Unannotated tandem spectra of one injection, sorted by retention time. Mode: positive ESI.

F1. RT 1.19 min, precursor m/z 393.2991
167.029 : 12%, 183.955 : 11%, 226.122 : 17%, 247.137 : 13%, 314.162 : 11%, 325.149 : 8%, 329.170 : 10%, 331.178 : 10%, 347.189 : 24%, 352.189 : 10%, 365.199 : 9%, 370.213 : 10%, 393.301 : 100%

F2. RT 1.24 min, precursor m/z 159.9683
97.965 : 12%, 113.968 : 11%, 131.975 : 25%, 141.917 : 10%, 144.103 : 7%, 153.955 : 18%, 159.965 : 100%

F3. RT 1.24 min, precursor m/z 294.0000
86.097 : 18%, 182.080 : 14%, 199.147 : 17%, 204.091 : 8%, 206.981 : 7%, 207.088 : 16%, 207.111 : 13%, 207.984 : 13%, 208.985 : 9%, 212.043 : 11%, 223.974 : 13%, 251.975 : 64%, 252.974 : 100%, 255.018 : 5%, 258.149 : 9%, 266.894 : 10%, 270.979 : 8%, 276.999 : 11%, 277.119 : 25%

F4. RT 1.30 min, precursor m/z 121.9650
91.028 : 38%, 121.966 : 100%

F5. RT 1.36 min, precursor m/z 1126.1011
188.070 : 41%, 189.073 : 5%, 205.097 : 100%, 206.102 : 8%, 922.008 : 21%, 923.020 : 4%

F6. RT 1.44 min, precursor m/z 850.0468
237.982 : 6%, 250.913 : 6%, 319.931 : 12%, 451.942 : 5%, 456.517 : 4%, 543.958 : 10%, 563.963 : 8%, 583.072 : 4%, 583.980 : 6%, 635.971 : 7%, 636.990 : 4%, 655.965 : 6%, 675.994 : 11%, 694.002 : 6%, 695.966 : 6%, 808.005 : 100%, 809.005 : 29%, 850.046 : 50%

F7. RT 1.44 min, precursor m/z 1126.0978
146.065 : 5%, 159.083 : 4%, 188.071 : 55%, 205.097 : 100%, 206.099 : 25%, 207.104 : 9%, 922.000 : 16%

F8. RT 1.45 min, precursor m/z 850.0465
319.939 : 5%, 451.965 : 6%, 543.954 : 7%, 563.970 : 8%, 655.977 : 7%, 675.970 : 10%, 676.984 : 5%, 808.002 : 100%, 809.002 : 21%, 850.052 : 29%

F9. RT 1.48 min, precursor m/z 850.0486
236.958 : 4%, 411.947 : 5%, 563.965 : 9%, 675.964 : 16%, 807.998 : 100%, 809.007 : 25%, 810.004 : 4%, 850.045 : 31%

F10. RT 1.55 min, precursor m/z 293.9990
123.083 : 19%, 166.083 : 42%, 182.996 : 11%, 186.032 : 21%, 186.086 : 11%, 188.068 : 7%, 207.984 : 32%, 208.982 : 19%, 225.008 : 20%, 231.111 : 11%, 237.211 : 9%, 239.089 : 13%, 247.113 : 14%, 249.996 : 17%, 250.969 : 24%, 251.972 : 15%, 252.100 : 10%, 252.973 : 100%, 253.989 : 10%, 270.978 : 27%, 277.120 : 16%, 277.214 : 15%

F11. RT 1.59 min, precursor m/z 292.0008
165.049 : 6%, 172.095 : 12%, 172.125 : 17%, 189.076 : 12%, 193.121 : 12%, 206.985 : 11%, 218.085 : 9%, 223.971 : 9%, 227.947 : 14%, 231.188 : 15%, 233.077 : 8%, 245.972 : 10%, 250.972 : 22%, 251.976 : 28%, 252.972 : 100%, 277.967 : 16%, 287.997 : 7%

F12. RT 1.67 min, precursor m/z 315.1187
105.038 : 9%, 130.052 : 9%, 149.060 : 100%, 169.139 : 12%, 185.971 : 9%, 188.067 : 10%, 207.049 : 11%, 223.882 : 7%, 233.075 : 7%, 256.164 : 12%, 277.177 : 14%, 277.958 : 6%, 313.130 : 9%

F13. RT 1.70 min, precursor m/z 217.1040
113.966 : 26%, 144.080 : 25%, 156.134 : 8%, 174.092 : 21%, 183.103 : 21%, 188.119 : 5%, 194.994 : 24%, 217.105 : 100%

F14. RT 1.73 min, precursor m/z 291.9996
109.101 : 16%, 133.027 : 15%, 182.076 : 13%, 185.027 : 24%, 205.973 : 12%, 206.986 : 28%, 207.983 : 18%, 208.991 : 29%, 209.180 : 16%, 219.109 : 16%, 224.980 : 20%, 231.171 : 14%, 232.159 : 16%, 241.046 : 13%, 247.058 : 19%, 247.107 : 17%, 250.969 : 100%, 251.976 : 25%, 252.978 : 45%, 268.976 : 28%, 275.112 : 23%, 290.109 : 25%

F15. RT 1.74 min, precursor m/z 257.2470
83.088 : 86%, 110.070 : 70%, 125.099 : 93%, 154.159 : 100%, 159.138 : 77%, 168.101 : 61%, 170.993 : 72%, 179.052 : 79%, 202.180 : 89%, 218.000 : 78%, 233.015 : 85%

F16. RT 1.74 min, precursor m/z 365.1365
97.065 : 20%, 190.074 : 4%, 212.964 : 12%, 227.126 : 11%, 248.959 : 6%, 286.738 : 6%, 297.184 : 17%, 318.170 : 12%, 329.089 : 10%, 334.993 : 23%, 336.894 : 19%, 341.065 : 11%, 361.206 : 19%, 363.185 : 15%, 363.242 : 22%, 365.141 : 100%

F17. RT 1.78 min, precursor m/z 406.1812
101.072 : 22%, 102.067 : 7%, 110.070 : 13%, 149.046 : 9%, 149.072 : 8%, 175.094 : 7%, 183.113 : 100%, 184.121 : 11%, 193.111 : 8%, 205.080 : 8%, 211.104 : 22%, 246.096 : 10%, 270.907 : 8%, 297.916 : 8%, 325.177 : 9%, 326.146 : 22%, 341.177 : 9%, 357.246 : 7%, 365.078 : 8%, 384.234 : 8%, 389.210 : 10%, 396.112 : 10%

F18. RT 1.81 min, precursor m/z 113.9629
90.947 : 97%, 113.964 : 100%

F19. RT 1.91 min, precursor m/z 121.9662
93.953 : 14%, 103.054 : 13%, 103.952 : 21%, 121.965 : 100%

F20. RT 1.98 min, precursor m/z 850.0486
256.973 : 5%, 258.973 : 5%, 299.920 : 4%, 348.971 : 4%, 471.948 : 5%, 543.967 : 6%, 563.974 : 5%, 675.979 : 13%, 694.005 : 5%, 807.999 : 100%, 808.990 : 17%, 810.011 : 4%, 850.049 : 23%

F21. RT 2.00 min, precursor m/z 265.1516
97.028 : 13%, 106.050 : 5%, 107.078 : 13%, 107.941 : 5%, 120.080 : 43%, 122.977 : 12%, 166.083 : 13%, 183.019 : 10%, 189.128 : 18%, 206.122 : 17%, 224.023 : 4%, 224.969 : 9%, 246.125 : 7%, 248.133 : 9%, 263.132 : 12%, 265.153 : 100%

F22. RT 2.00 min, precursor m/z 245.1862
86.095 : 100%, 164.060 : 43%, 169.078 : 49%, 204.966 : 87%, 238.058 : 17%

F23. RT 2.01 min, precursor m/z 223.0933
159.975 : 19%, 164.107 : 14%, 182.982 : 5%, 200.974 : 19%, 205.080 : 12%, 208.990 : 12%, 223.096 : 100%

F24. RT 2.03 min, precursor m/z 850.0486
291.953 : 4%, 299.927 : 4%, 319.931 : 10%, 543.951 : 9%, 563.978 : 4%, 655.979 : 4%, 675.981 : 21%, 677.002 : 5%, 695.974 : 5%, 807.990 : 100%, 809.000 : 16%, 850.051 : 56%

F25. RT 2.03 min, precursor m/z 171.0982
109.955 : 13%, 128.972 : 17%, 130.003 : 14%, 131.935 : 21%, 135.122 : 27%, 148.021 : 17%, 148.979 : 25%, 171.097 : 100%

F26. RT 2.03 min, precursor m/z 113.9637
100.943 : 36%, 111.968 : 29%, 113.967 : 100%

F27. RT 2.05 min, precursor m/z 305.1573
107.073 : 11%, 137.059 : 12%, 138.062 : 14%, 160.094 : 9%, 165.087 : 11%, 177.976 : 13%, 181.093 : 8%, 188.067 : 22%, 189.075 : 13%, 206.058 : 10%, 210.121 : 14%, 223.986 : 7%, 241.078 : 15%, 244.137 : 12%, 245.157 : 11%, 264.993 : 11%, 265.074 : 12%, 269.160 : 9%, 270.171 : 7%, 283.025 : 13%, 287.047 : 7%, 305.160 : 100%

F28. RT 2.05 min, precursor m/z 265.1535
91.054 : 10%, 116.092 : 3%, 136.915 : 10%, 150.100 : 11%, 166.086 : 8%, 170.073 : 7%, 181.153 : 8%, 189.168 : 13%, 193.087 : 8%, 201.123 : 11%, 217.111 : 8%, 263.088 : 6%, 265.152 : 100%

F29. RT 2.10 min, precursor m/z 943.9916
175.990 : 5%, 322.170 : 5%, 366.031 : 6%, 366.146 : 3%, 367.048 : 6%, 444.162 : 7%, 479.132 : 7%, 489.179 : 4%, 501.154 : 6%, 560.677 : 9%, 566.940 : 9%, 624.151 : 5%, 663.140 : 5%, 924.206 : 4%, 929.210 : 2%, 944.001 : 100%

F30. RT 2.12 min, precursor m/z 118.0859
118.033 : 14%, 118.088 : 100%, 118.125 : 18%, 118.203 : 6%

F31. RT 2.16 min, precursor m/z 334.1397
95.089 : 24%, 106.055 : 20%, 149.062 : 100%, 150.066 : 17%, 166.087 : 16%, 179.048 : 16%, 181.045 : 17%, 188.066 : 78%, 195.109 : 13%, 196.078 : 12%, 201.063 : 21%, 205.093 : 42%, 208.999 : 14%, 262.135 : 21%, 266.039 : 12%, 275.160 : 14%, 277.140 : 12%, 292.898 : 17%, 311.878 : 14%, 317.106 : 12%, 332.140 : 13%, 334.135 : 78%

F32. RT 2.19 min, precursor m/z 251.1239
91.058 : 8%, 120.078 : 14%, 123.113 : 7%, 131.071 : 12%, 159.073 : 14%, 170.062 : 8%, 206.969 : 12%, 207.984 : 7%, 213.124 : 13%, 229.015 : 9%, 233.090 : 11%, 233.198 : 9%, 233.222 : 11%, 245.970 : 11%, 251.122 : 100%

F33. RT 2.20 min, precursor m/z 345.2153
116.066 : 14%, 130.060 : 20%, 130.124 : 19%, 142.051 : 14%, 153.050 : 25%, 159.084 : 16%, 163.073 : 17%, 172.131 : 20%, 181.045 : 18%, 187.107 : 68%, 188.110 : 22%, 214.114 : 59%, 215.098 : 41%, 227.091 : 19%, 229.114 : 35%, 300.207 : 18%, 310.134 : 14%, 325.172 : 15%, 326.805 : 15%, 327.201 : 100%, 328.204 : 38%, 330.159 : 18%

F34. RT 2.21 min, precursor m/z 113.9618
113.022 : 100%, 113.057 : 43%, 113.966 : 90%, 114.065 : 40%

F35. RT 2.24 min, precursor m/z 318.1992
97.065 : 23%, 143.108 : 30%, 150.063 : 26%, 167.062 : 26%, 168.070 : 22%, 169.074 : 27%, 178.063 : 28%, 185.084 : 22%, 191.041 : 28%, 192.072 : 29%, 194.062 : 27%, 195.064 : 22%, 197.077 : 56%, 205.122 : 21%, 209.083 : 100%, 221.083 : 22%, 251.095 : 25%, 281.099 : 99%, 282.117 : 24%, 299.113 : 23%, 300.122 : 25%, 318.199 : 55%

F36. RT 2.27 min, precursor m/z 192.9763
86.093 : 18%, 108.962 : 16%, 151.950 : 40%, 167.960 : 34%, 169.958 : 100%, 169.982 : 10%, 170.961 : 18%

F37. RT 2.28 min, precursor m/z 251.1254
104.055 : 8%, 117.951 : 11%, 129.049 : 11%, 133.973 : 16%, 162.089 : 6%, 202.100 : 6%, 204.071 : 10%, 208.951 : 9%, 222.978 : 5%, 230.173 : 7%, 251.122 : 100%

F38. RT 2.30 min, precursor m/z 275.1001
130.065 : 19%, 156.077 : 11%, 157.107 : 10%, 158.099 : 14%, 159.088 : 86%, 160.090 : 13%, 168.077 : 15%, 177.171 : 14%, 184.077 : 40%, 185.108 : 10%, 188.065 : 19%, 202.084 : 100%, 203.090 : 17%, 212.068 : 15%, 215.133 : 11%, 217.940 : 10%, 230.084 : 11%, 230.148 : 11%, 231.112 : 23%, 236.053 : 13%, 241.109 : 11%, 275.098 : 53%

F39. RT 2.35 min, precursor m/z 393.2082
149.027 : 15%, 151.020 : 6%, 153.064 : 6%, 167.039 : 5%, 173.136 : 5%, 182.092 : 5%, 184.107 : 4%, 185.163 : 6%, 190.098 : 7%, 209.103 : 5%, 237.168 : 4%, 239.106 : 4%, 247.130 : 3%, 253.079 : 3%, 253.953 : 6%, 256.065 : 5%, 261.059 : 3%, 267.182 : 4%, 349.192 : 4%, 357.223 : 4%, 366.908 : 5%, 393.213 : 100%

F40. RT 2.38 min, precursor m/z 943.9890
163.079 : 9%, 206.997 : 9%, 289.177 : 4%, 351.000 : 12%, 392.111 : 7%, 411.953 : 6%, 505.955 : 9%, 562.236 : 9%, 570.170 : 16%, 580.167 : 5%, 606.167 : 8%, 611.100 : 10%, 654.146 : 7%, 672.243 : 7%, 741.884 : 5%, 774.363 : 10%, 775.224 : 5%, 818.918 : 8%, 845.228 : 8%, 869.277 : 10%, 882.311 : 9%, 943.990 : 100%

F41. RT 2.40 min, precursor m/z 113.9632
89.934 : 31%, 90.944 : 19%, 113.965 : 100%

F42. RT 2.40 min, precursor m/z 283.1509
103.081 : 17%, 111.119 : 20%, 120.083 : 22%, 139.110 : 16%, 139.150 : 22%, 141.099 : 8%, 143.079 : 26%, 149.963 : 22%, 153.089 : 18%, 194.070 : 18%, 199.012 : 23%, 223.146 : 17%, 241.157 : 24%, 243.235 : 34%, 244.244 : 10%, 246.040 : 13%, 247.165 : 18%, 261.041 : 24%, 265.140 : 17%, 267.266 : 14%, 281.140 : 14%, 283.149 : 100%

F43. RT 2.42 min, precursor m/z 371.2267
86.099 : 13%, 111.043 : 9%, 131.068 : 15%, 133.087 : 31%, 134.044 : 7%, 134.093 : 10%, 147.067 : 36%, 149.062 : 8%, 155.108 : 7%, 160.094 : 10%, 177.113 : 24%, 183.151 : 9%, 187.108 : 10%, 203.136 : 7%, 221.139 : 13%, 226.060 : 6%, 239.142 : 8%, 241.181 : 7%, 307.825 : 7%, 311.196 : 9%, 332.132 : 8%, 371.223 : 100%

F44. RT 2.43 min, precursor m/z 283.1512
83.056 : 18%, 103.077 : 23%, 107.092 : 22%, 111.076 : 14%, 129.087 : 13%, 137.096 : 5%, 138.030 : 10%, 161.018 : 19%, 161.096 : 10%, 181.161 : 20%, 204.100 : 10%, 205.009 : 14%, 205.200 : 18%, 211.107 : 14%, 217.010 : 14%, 224.974 : 10%, 244.231 : 15%, 261.989 : 8%, 265.144 : 36%, 265.177 : 22%, 265.262 : 28%, 283.149 : 100%

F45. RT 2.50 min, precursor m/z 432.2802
133.057 : 18%, 134.087 : 22%, 176.092 : 18%, 177.113 : 56%, 178.151 : 17%, 179.002 : 14%, 202.044 : 12%, 222.998 : 12%, 239.148 : 17%, 247.075 : 16%, 277.118 : 13%, 285.131 : 17%, 312.159 : 17%, 315.167 : 20%, 319.172 : 13%, 357.911 : 15%, 394.295 : 13%, 414.204 : 15%, 415.248 : 100%, 416.264 : 41%, 417.259 : 18%, 430.235 : 17%

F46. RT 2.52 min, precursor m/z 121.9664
103.960 : 10%, 121.967 : 100%

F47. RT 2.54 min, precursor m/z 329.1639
86.100 : 11%, 105.030 : 8%, 107.050 : 13%, 125.053 : 8%, 140.063 : 9%, 152.033 : 8%, 159.084 : 11%, 159.122 : 8%, 171.078 : 7%, 173.057 : 12%, 179.036 : 9%, 190.059 : 11%, 199.139 : 16%, 215.128 : 7%, 233.122 : 9%, 245.046 : 9%, 245.124 : 10%, 257.112 : 13%, 269.138 : 100%, 270.140 : 18%, 275.125 : 18%, 329.165 : 8%

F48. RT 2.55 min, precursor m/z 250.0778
115.039 : 38%, 150.934 : 18%, 157.083 : 45%, 161.096 : 23%, 172.050 : 53%, 191.100 : 41%, 198.021 : 26%, 203.977 : 37%, 204.079 : 22%, 205.016 : 30%, 206.978 : 55%, 209.085 : 25%, 219.044 : 53%, 233.173 : 32%, 237.019 : 36%, 245.100 : 25%, 245.968 : 35%, 250.080 : 100%

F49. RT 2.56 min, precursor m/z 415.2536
89.062 : 20%, 100.973 : 8%, 120.080 : 7%, 133.085 : 55%, 135.104 : 12%, 177.111 : 22%, 201.116 : 9%, 216.120 : 8%, 221.138 : 8%, 227.091 : 10%, 236.150 : 7%, 259.017 : 12%, 283.172 : 12%, 309.184 : 7%, 315.301 : 7%, 326.162 : 7%, 337.170 : 9%, 346.175 : 12%, 357.053 : 9%, 395.067 : 10%, 413.265 : 8%, 415.253 : 100%

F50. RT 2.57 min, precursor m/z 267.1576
95.085 : 10%, 111.078 : 8%, 161.126 : 8%, 165.087 : 8%, 170.073 : 7%, 177.172 : 10%, 187.007 : 14%, 191.110 : 11%, 202.168 : 8%, 204.070 : 7%, 205.082 : 5%, 207.064 : 8%, 211.176 : 13%, 219.090 : 9%, 226.099 : 13%, 226.899 : 12%, 244.023 : 8%, 248.052 : 9%, 249.112 : 100%, 250.109 : 13%, 250.145 : 12%, 251.236 : 8%

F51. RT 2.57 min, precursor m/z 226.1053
97.030 : 11%, 99.972 : 5%, 101.018 : 4%, 113.021 : 12%, 127.070 : 7%, 153.098 : 7%, 160.057 : 2%, 169.095 : 7%, 181.049 : 5%, 209.157 : 7%, 226.104 : 100%

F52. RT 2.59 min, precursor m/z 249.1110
98.063 : 18%, 110.070 : 27%, 123.112 : 15%, 133.064 : 20%, 133.098 : 24%, 157.082 : 17%, 157.118 : 18%, 159.089 : 15%, 167.103 : 15%, 174.063 : 16%, 175.079 : 13%, 189.088 : 20%, 191.029 : 13%, 191.102 : 14%, 203.071 : 13%, 207.065 : 22%, 210.021 : 18%, 213.113 : 14%, 214.109 : 19%, 231.118 : 17%, 233.119 : 22%, 249.109 : 100%

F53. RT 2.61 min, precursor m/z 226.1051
95.085 : 12%, 99.045 : 13%, 114.976 : 14%, 131.050 : 10%, 138.033 : 8%, 142.959 : 8%, 167.066 : 27%, 167.113 : 17%, 184.984 : 7%, 185.037 : 9%, 186.954 : 12%, 191.151 : 12%, 191.183 : 9%, 196.929 : 18%, 201.968 : 10%, 209.163 : 12%, 226.104 : 100%

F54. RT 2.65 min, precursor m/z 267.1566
85.066 : 6%, 86.098 : 5%, 105.070 : 4%, 141.962 : 6%, 159.081 : 5%, 161.092 : 4%, 171.086 : 4%, 176.105 : 4%, 191.073 : 4%, 209.074 : 6%, 213.131 : 6%, 216.967 : 4%, 219.107 : 12%, 231.065 : 4%, 234.087 : 6%, 249.111 : 72%, 250.114 : 21%, 250.148 : 5%, 251.088 : 4%, 252.069 : 4%, 265.180 : 4%, 267.156 : 100%

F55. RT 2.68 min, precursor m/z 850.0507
236.956 : 6%, 246.926 : 8%, 253.099 : 4%, 261.023 : 5%, 340.915 : 4%, 391.939 : 8%, 452.955 : 4%, 543.971 : 8%, 563.957 : 5%, 675.988 : 17%, 677.015 : 4%, 808.003 : 100%, 809.014 : 16%, 850.046 : 32%

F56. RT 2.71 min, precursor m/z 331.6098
105.035 : 20%, 149.058 : 100%, 150.072 : 14%, 150.101 : 12%, 151.095 : 19%, 155.100 : 17%, 166.086 : 17%, 173.131 : 12%, 181.091 : 29%, 187.015 : 15%, 195.063 : 19%, 219.097 : 13%, 233.122 : 20%, 247.047 : 15%, 250.976 : 5%, 256.258 : 10%, 267.170 : 23%, 291.015 : 17%, 291.150 : 17%, 298.193 : 18%, 315.139 : 9%

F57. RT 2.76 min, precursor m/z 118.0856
108.019 : 19%, 118.085 : 100%

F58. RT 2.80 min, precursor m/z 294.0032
97.029 : 20%, 120.071 : 17%, 166.088 : 21%, 177.164 : 25%, 191.108 : 16%, 198.082 : 23%, 207.988 : 35%, 208.985 : 15%, 209.129 : 17%, 217.111 : 18%, 250.969 : 15%, 251.972 : 28%, 252.976 : 100%, 253.982 : 27%, 257.961 : 17%, 258.127 : 37%, 267.136 : 19%, 268.984 : 23%, 269.086 : 22%, 270.907 : 22%, 276.087 : 29%, 292.127 : 19%

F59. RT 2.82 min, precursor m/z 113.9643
113.021 : 11%, 113.965 : 100%

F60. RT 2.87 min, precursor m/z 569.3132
165.060 : 29%, 167.103 : 22%, 195.090 : 34%, 215.135 : 27%, 249.126 : 24%, 251.126 : 28%, 263.148 : 25%, 267.114 : 18%, 270.143 : 31%, 293.874 : 24%, 316.127 : 24%, 323.104 : 21%, 326.167 : 26%, 361.182 : 35%, 407.125 : 56%, 433.145 : 24%, 443.175 : 25%, 449.255 : 25%, 472.267 : 18%, 507.663 : 28%, 527.331 : 19%, 569.321 : 100%

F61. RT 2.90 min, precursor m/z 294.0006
119.044 : 15%, 135.039 : 16%, 158.068 : 19%, 164.899 : 17%, 165.126 : 15%, 175.069 : 17%, 181.047 : 15%, 207.990 : 16%, 208.984 : 41%, 229.119 : 13%, 245.963 : 13%, 248.083 : 22%, 250.975 : 14%, 251.125 : 20%, 251.975 : 34%, 252.974 : 100%, 255.025 : 17%, 257.048 : 21%, 259.166 : 17%, 269.917 : 17%, 269.987 : 22%, 275.152 : 25%

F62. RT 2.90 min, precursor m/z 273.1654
107.072 : 22%, 152.061 : 14%, 157.083 : 7%, 159.072 : 13%, 215.140 : 11%, 217.948 : 17%, 231.983 : 12%, 237.149 : 12%, 238.161 : 16%, 249.070 : 21%, 251.988 : 14%, 263.865 : 19%, 270.071 : 10%, 271.262 : 15%, 273.165 : 100%

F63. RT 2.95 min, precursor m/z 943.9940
242.230 : 5%, 309.154 : 6%, 325.120 : 6%, 358.144 : 14%, 389.192 : 6%, 430.137 : 6%, 437.252 : 7%, 466.265 : 6%, 473.289 : 6%, 578.217 : 7%, 579.130 : 6%, 580.204 : 7%, 589.246 : 9%, 619.035 : 8%, 619.222 : 10%, 635.369 : 9%, 646.039 : 5%, 653.994 : 6%, 714.263 : 7%, 735.865 : 6%, 896.432 : 7%, 943.996 : 100%

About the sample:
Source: Homo sapiens
MS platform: maXis
Preparation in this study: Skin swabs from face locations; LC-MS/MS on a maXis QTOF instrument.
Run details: material: facial skin swab; treatment: Colgate facial cleanser; time: day 14, 88 hours after use
Data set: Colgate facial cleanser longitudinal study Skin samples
